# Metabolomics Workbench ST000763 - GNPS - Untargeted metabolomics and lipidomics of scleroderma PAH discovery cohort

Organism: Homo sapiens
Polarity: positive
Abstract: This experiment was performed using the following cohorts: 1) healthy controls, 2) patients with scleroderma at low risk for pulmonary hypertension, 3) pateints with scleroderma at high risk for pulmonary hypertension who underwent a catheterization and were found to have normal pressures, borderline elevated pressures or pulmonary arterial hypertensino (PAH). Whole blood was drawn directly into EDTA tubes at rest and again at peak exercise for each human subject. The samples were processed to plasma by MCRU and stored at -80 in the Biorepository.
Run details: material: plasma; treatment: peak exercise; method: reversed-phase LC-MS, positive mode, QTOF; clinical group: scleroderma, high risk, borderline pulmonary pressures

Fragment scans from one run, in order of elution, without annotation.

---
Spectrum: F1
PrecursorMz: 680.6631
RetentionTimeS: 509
MZ: [59.0641, 369.3513, 381.3023, 383.3147, 407.3135, 439.1982, 495.2679, 551.3238, 575.5038, 604.6058, 607.3897, 663.4550, 680.6630]
I: [761, 150, 493, 465, 366, 139, 449, 837, 319, 220, 892, 3467, 10000]

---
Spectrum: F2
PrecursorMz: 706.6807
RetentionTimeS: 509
MZ: [59.0623, 88.1132, 338.2304, 413.2611, 435.3506, 489.3943, 517.4268, 587.6168, 605.5998, 629.5123, 629.5440, 630.5963, 630.6159, 648.6302, 671.5294, 704.3482, 704.4156, 706.6799]
I: [634, 125, 108, 168, 74, 78, 80, 114, 174, 89, 295, 118, 281, 270, 61, 62, 125, 10000]

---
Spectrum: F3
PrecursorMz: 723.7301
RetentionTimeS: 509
MZ: [88.1107, 102.1291, 236.2372, 369.3536, 370.3548, 432.3393, 604.5878, 604.6056, 606.6112, 607.4003, 608.5745, 622.5991, 624.6349, 663.4543, 670.5313, 688.5551, 688.5831, 723.7301]
I: [220, 2744, 368, 1575, 2681, 476, 256, 581, 308, 410, 436, 389, 156, 1329, 216, 765, 164, 10000]

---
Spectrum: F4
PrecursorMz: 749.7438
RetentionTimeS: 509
MZ: [101.1048, 102.1272, 184.0733, 264.2740, 430.3292, 630.6097, 632.6254, 632.6484, 648.6058, 650.6419, 664.5563, 749.7440]
I: [300, 3674, 162, 194, 742, 1946, 150, 300, 607, 304, 154, 10000]

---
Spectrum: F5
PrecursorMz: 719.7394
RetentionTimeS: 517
MZ: [88.1125, 282.2791, 283.2791, 339.2913, 340.2869, 563.4426, 600.6100, 604.5534, 618.6133, 618.6331, 632.6196, 632.6562, 659.6153, 659.8571, 661.5549, 701.5459, 702.5782, 719.7328]
I: [2137, 398, 191, 273, 221, 210, 279, 217, 1296, 212, 1191, 143, 900, 130, 162, 100, 117, 10000]

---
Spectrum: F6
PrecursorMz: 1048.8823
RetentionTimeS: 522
MZ: [413.2660, 658.6087, 1048.8832]
I: [1116, 10000, 6040]

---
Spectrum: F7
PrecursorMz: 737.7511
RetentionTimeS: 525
MZ: [59.0625, 88.1122, 102.1293, 178.9985, 180.0015, 431.2823, 432.2886, 433.2525, 579.5392, 620.6392, 632.6254, 632.6440, 638.6368, 650.6503, 684.5622, 702.5739, 720.5880, 737.7449]
I: [1034, 1829, 489, 602, 424, 731, 1296, 334, 2754, 361, 247, 371, 294, 759, 1205, 5659, 1445, 10000]

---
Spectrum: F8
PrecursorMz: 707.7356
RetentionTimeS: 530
MZ: [88.1130, 317.2155, 369.3513, 523.4672, 524.4737, 590.6166, 608.6354, 620.6275, 630.5373, 645.9601, 647.8994, 648.5561, 667.2171, 667.2477, 672.6002, 690.6556, 690.7216, 707.7358]
I: [2067, 323, 349, 258, 517, 235, 537, 925, 638, 267, 226, 411, 427, 562, 345, 223, 1177, 10000]

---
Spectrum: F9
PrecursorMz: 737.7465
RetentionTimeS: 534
MZ: [88.1136, 264.2677, 614.6218, 632.6315, 650.6417, 702.5751, 737.7460]
I: [3799, 353, 154, 2356, 1067, 166, 10000]

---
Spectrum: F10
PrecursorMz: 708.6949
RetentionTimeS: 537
MZ: [59.0633, 88.1132, 313.2690, 361.3074, 385.3429, 409.3329, 411.3459, 435.3466, 437.3628, 463.3819, 521.4548, 549.4865, 575.5003, 631.5426, 632.6334, 673.5670, 691.5796, 708.6954]
I: [759, 532, 397, 332, 372, 1138, 1318, 1828, 1099, 680, 801, 6389, 486, 411, 389, 351, 820, 10000]

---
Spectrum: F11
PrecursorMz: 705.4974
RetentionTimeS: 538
MZ: [59.0637, 184.0728, 315.1812, 319.2237, 365.3168, 367.3305, 368.3348, 369.3495, 370.3550, 381.3071, 405.3320, 435.2440, 645.2835, 645.3101, 647.4565, 670.5515, 670.5867, 670.6100]
I: [3197, 999, 513, 7506, 552, 1965, 1220, 8270, 10000, 1128, 581, 482, 770, 1284, 4777, 3777, 785, 636]

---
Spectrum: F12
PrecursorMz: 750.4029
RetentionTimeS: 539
MZ: [709.3784, 750.3990]
I: [10000, 2119]
